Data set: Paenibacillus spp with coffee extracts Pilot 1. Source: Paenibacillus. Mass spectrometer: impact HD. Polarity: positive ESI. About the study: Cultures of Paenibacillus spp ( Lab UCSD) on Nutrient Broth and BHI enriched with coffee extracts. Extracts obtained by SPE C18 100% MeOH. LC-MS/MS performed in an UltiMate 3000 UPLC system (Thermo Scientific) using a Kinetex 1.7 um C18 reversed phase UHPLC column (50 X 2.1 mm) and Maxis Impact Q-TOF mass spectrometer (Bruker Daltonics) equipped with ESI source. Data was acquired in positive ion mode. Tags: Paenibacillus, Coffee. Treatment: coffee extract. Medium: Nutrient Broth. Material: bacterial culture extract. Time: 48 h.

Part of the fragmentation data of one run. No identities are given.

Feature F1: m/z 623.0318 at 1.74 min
# m/z;rel_int
125.9656;0.047
127.0611;0.037
129.0768;0.042
155.0594;0.052
171.0556;0.053
189.0672;0.070
269.9239;0.049
274.9192;0.037
286.1268;0.118
287.9348;0.050
289.9311;0.069
290.9148;0.048
291.9269;0.047
311.9349;0.039
329.9471;0.040
331.9437;0.132
333.9393;0.050
349.9549;0.036
351.9510;0.096
353.9459;0.043
373.9551;0.042
393.9642;0.240
413.9700;0.167
415.9666;0.145
455.9814;0.220
456.2027;0.062
457.9792;0.061
475.9891;0.270
477.9851;0.394
478.9844;0.044
540.0038;1.000
541.0068;0.107
558.0145;0.353
620.2973;0.039
623.0307;0.880

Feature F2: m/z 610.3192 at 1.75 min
# m/z;rel_int
70.0318;0.213
86.0300;0.078
120.0542;0.075
127.0613;0.941
128.0641;0.079
129.0767;0.230
136.0508;0.139
155.0589;1.000
156.0604;0.148
163.0171;0.132
171.0553;0.241
183.1296;0.308
187.0873;0.071
189.0674;0.149
211.0918;0.073
211.1272;0.140
226.1027;0.099
244.1145;0.124
250.1019;0.128
261.1091;0.090
268.1162;0.268
286.1268;0.170
286.1634;0.332
287.1675;0.079
301.1396;0.099
325.1385;0.189
343.1089;0.138
353.2086;0.185
361.1192;0.119
381.2034;0.094
456.2385;0.371
457.2418;0.167
535.2857;0.153
553.2954;0.238
554.2973;0.105
610.3192;0.678

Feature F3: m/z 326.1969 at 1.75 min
# m/z;rel_int
70.0319;0.308
72.0472;0.066
84.0139;0.036
84.0496;0.151
86.0292;0.049
86.0654;0.348
93.0385;0.030
98.0303;0.066
98.9457;0.092
103.0260;0.111
107.0211;0.048
110.0439;0.216
112.0594;0.043
115.0593;0.038
116.0434;0.285
116.9589;0.043
120.0542;1.000
121.0580;0.117
127.0618;0.048
129.0764;0.195
130.0624;0.033
136.0510;0.177
147.0884;0.033
155.0585;0.040
156.0546;0.064
157.0867;0.032
158.0705;0.038
165.0336;0.047
169.0753;0.031
175.0975;0.049
183.1290;0.200
185.1449;0.225
197.1097;0.041
227.1211;0.037
229.1386;0.453
326.1970;0.046

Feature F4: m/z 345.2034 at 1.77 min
# m/z;rel_int
70.0318;0.192
72.0475;0.294
84.0134;0.046
84.0498;0.238
86.0653;0.756
98.9460;0.117
110.0431;0.500
111.0455;0.043
112.0586;0.046
120.0540;0.187
127.0609;0.158
129.0768;0.289
130.0602;0.116
136.0517;0.083
141.0777;0.082
143.0942;1.000
144.0980;0.088
147.0906;0.077
152.0534;0.067
155.0593;0.051
155.0953;0.043
156.0532;0.065
157.0779;0.058
167.0947;0.045
169.0780;0.046
171.0913;0.202
175.0909;0.152
181.0788;0.047
185.1447;0.048
186.1053;0.075
195.0681;0.046
197.1082;0.052
231.1076;0.046
244.1496;0.045
272.1571;0.040
341.1712;0.040

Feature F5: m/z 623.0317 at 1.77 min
# m/z;rel_int
125.9654;0.046
129.0775;0.035
155.0590;0.052
171.0548;0.058
189.0674;0.072
269.9249;0.051
286.1277;0.113
287.9362;0.057
289.9337;0.073
290.9148;0.061
291.9264;0.043
311.9364;0.040
329.9484;0.043
331.9447;0.125
333.9390;0.045
349.9567;0.037
351.9519;0.092
353.9468;0.049
373.9572;0.042
393.9634;0.262
395.9604;0.039
413.9698;0.140
415.9663;0.148
455.9817;0.216
456.2036;0.059
457.9788;0.054
475.9896;0.249
477.9844;0.394
478.9819;0.043
540.0034;1.000
541.0067;0.098
558.0145;0.339
620.2922;0.041
623.0311;0.867

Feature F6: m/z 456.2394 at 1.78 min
# m/z;rel_int
70.0318;0.049
84.0499;0.016
86.0291;0.040
86.0655;0.045
110.0431;0.030
114.0646;0.013
120.0541;0.017
127.0609;0.124
129.0770;0.041
136.0514;0.050
136.0873;0.018
143.0583;0.022
143.0934;0.012
153.1157;0.022
155.0589;0.097
156.0572;0.019
171.0558;0.034
173.0714;0.019
175.0980;0.013
181.0772;0.036
181.1139;0.032
183.1287;0.044
187.0879;0.032
195.0682;0.014
197.1099;0.041
199.1255;0.062
227.1227;1.000
228.1259;0.185
229.0839;0.023
229.1328;0.022
230.0973;0.014
244.1141;0.024
245.0978;0.023
261.1096;0.065
268.1169;0.015
302.1592;0.025

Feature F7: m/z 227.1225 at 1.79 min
# m/z;rel_int
68.0158;0.247
70.0313;0.062
72.0114;0.120
80.0173;0.081
84.0134;0.056
86.0292;1.000
86.0654;0.265
87.0325;0.038
94.0352;0.046
96.0148;0.037
98.0184;0.030
114.0278;0.466
114.0639;0.399
124.0858;0.080
125.0454;0.270
126.0278;0.066
128.0812;0.036
136.0873;0.535
137.0914;0.035
141.0407;0.038
143.0577;0.137
153.0420;0.045
153.0795;0.058
153.1156;0.248
154.1000;0.084
169.0394;0.068
170.0475;0.701
171.0512;0.059
181.0770;0.103
181.1134;0.057
182.0979;0.064
183.1289;0.028
199.1254;0.383
210.0947;0.070
225.1074;0.034
227.1221;0.919

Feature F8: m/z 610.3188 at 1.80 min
# m/z;rel_int
70.0317;0.193
86.0660;0.102
110.0437;0.082
120.0549;0.074
127.0608;1.000
128.0635;0.077
129.0771;0.214
136.0506;0.087
155.0589;0.858
156.0592;0.120
163.0182;0.121
171.0556;0.237
183.1291;0.278
189.0681;0.110
211.1266;0.134
227.1226;0.135
244.1135;0.119
250.1046;0.097
268.1154;0.312
286.1278;0.124
286.1636;0.458
287.1675;0.108
301.1399;0.077
325.0962;0.141
325.1398;0.217
343.1101;0.375
343.1888;0.072
353.2096;0.186
361.1187;0.624
362.1223;0.094
381.2057;0.142
456.2411;0.393
457.2410;0.146
535.2826;0.204
553.2958;0.288
610.3199;0.674

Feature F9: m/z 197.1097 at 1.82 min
# m/z;rel_int
69.0113;0.026
70.0318;0.200
72.0478;0.058
81.0130;0.016
83.0290;0.087
97.0096;0.011
98.0311;0.106
98.9461;0.027
100.0465;0.059
109.0119;0.057
110.0435;0.299
111.0289;0.021
111.0473;0.024
112.0001;0.030
116.9583;0.011
123.0167;0.197
124.0866;0.227
125.0450;0.010
125.0888;0.013
126.0528;0.025
127.0608;0.015
132.9329;0.011
137.0462;0.030
138.0418;1.000
139.0446;0.105
140.0467;0.018
141.1147;0.061
150.9452;0.015
152.0847;0.017
153.0431;0.094
154.0507;0.508
155.0554;0.030
169.1120;0.119
180.0823;0.022
195.0686;0.253
197.1093;0.154

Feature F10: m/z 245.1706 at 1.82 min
# m/z;rel_int
69.0361;0.069
70.0308;0.045
84.0142;0.033
84.0496;0.101
86.0289;0.022
86.0654;1.000
87.0699;0.034
95.0291;0.019
98.0313;0.032
98.9450;0.035
103.0245;0.077
110.0431;0.137
120.0555;0.155
121.0591;0.029
125.0461;0.045
129.0775;0.071
130.0407;0.133
130.0613;0.040
131.0447;0.043
132.0750;0.053
135.0442;0.021
136.0516;0.023
141.0412;0.022
142.9786;0.019
145.0532;0.020
146.0365;0.036
149.0827;0.023
154.0512;0.080
156.0540;0.036
160.0519;0.020
172.0911;0.027
181.0768;0.074
186.0711;0.031
201.0810;0.021
202.0665;0.019
214.0661;0.024

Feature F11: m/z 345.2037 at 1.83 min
# m/z;rel_int
70.0316;0.121
72.0475;0.276
84.0131;0.030
84.0497;0.127
86.0656;0.670
87.0700;0.035
98.9459;0.144
102.0267;0.035
110.0438;0.337
112.0599;0.040
116.9595;0.063
120.0544;0.100
127.0611;0.120
129.0768;0.292
132.0758;0.038
136.0530;0.042
141.0773;0.085
143.0939;1.000
144.0970;0.074
147.0887;0.033
152.0478;0.043
155.0611;0.052
156.0558;0.054
157.0745;0.043
169.0765;0.055
171.0919;0.141
175.0885;0.162
186.1041;0.086
189.1038;0.075
195.0672;0.054
197.0837;0.036
217.1187;0.030
227.1234;0.029
301.0956;0.030
319.1065;0.052
343.1125;0.037

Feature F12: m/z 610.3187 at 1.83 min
# m/z;rel_int
70.0316;0.200
98.9464;0.116
110.0439;0.096
127.0610;1.000
129.0771;0.233
136.0508;0.108
155.0590;0.981
156.0584;0.148
163.0178;0.111
171.0552;0.256
183.1300;0.258
189.0678;0.106
211.1258;0.168
226.1022;0.089
227.1228;0.133
244.1135;0.078
250.1035;0.140
268.1166;0.318
286.1273;0.097
286.1630;0.393
287.1663;0.082
325.0962;0.168
325.1407;0.187
343.1090;0.631
343.1872;0.077
353.2085;0.214
361.1194;0.919
362.1229;0.099
381.2031;0.120
456.2412;0.326
457.2470;0.135
507.2897;0.100
535.2852;0.167
553.2961;0.268
554.3019;0.102
610.3184;0.656
